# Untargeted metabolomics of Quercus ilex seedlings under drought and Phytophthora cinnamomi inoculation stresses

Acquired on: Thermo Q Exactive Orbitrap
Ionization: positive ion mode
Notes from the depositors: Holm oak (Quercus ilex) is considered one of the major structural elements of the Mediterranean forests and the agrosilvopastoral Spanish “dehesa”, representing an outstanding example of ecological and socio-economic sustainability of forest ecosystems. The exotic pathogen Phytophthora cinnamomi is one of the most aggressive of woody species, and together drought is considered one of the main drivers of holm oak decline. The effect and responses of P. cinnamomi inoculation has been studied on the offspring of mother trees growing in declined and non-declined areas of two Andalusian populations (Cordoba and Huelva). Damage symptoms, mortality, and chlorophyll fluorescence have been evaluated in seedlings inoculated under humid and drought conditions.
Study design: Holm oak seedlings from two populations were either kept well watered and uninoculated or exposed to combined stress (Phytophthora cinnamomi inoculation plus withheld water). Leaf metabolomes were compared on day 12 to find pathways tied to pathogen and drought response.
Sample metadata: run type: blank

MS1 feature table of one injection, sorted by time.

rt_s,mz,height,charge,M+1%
21,108.9580,1.6e6,-,-
21,130.9873,1.3e6,-,-
21,117.9795,1.1e6,-,-
21,118.9671,9.3e5,-,-
21,202.9397,6.9e5,-,-
21,162.9887,6.6e5,-,-
21,133.9658,6.5e5,-,-
21,152.9688,5.6e5,-,-
21,133.9584,5.5e5,-,-
21,171.9889,5.2e5,-,-
21,282.9058,4.8e5,-,-
21,268.8902,4.7e5,-,-
21,119.9749,3.9e5,-,-
21,98.9610,3.8e5,-,-
21,143.9965,3.4e5,-,-
21,213.9404,3.3e5,-,-
21,188.9241,2.6e5,-,-
21,188.0000,2.6e5,-,-
21,189.9759,2.4e5,-,-
22,205.9872,1.8e6,-,-
22,163.9649,1.8e6,-,-
22,155.9740,1.5e6,-,-
22,130.9627,1.5e6,-,-
22,145.9541,1.4e6,-,-
22,177.9802,1.4e6,-,-
22,146.9737,1.2e6,-,-
22,239.9348,1.0e6,-,-
22,135.9450,1.0e6,-,-
22,100.9316,9.9e5,-,-
22,129.9794,9.2e5,-,-
22,146.9372,7.9e5,-,-
22,140.9955,7.8e5,-,-
22,145.9660,7.3e5,-,-
22,168.9823,6.9e5,-,-
22,72.9367,6.2e5,-,-
22,153.9555,5.4e5,-,-
22,139.9876,4.7e5,-,-
22,97.9684,4.7e5,-,-
22,192.9714,4.6e5,-,-
22,187.9635,3.9e5,-,-
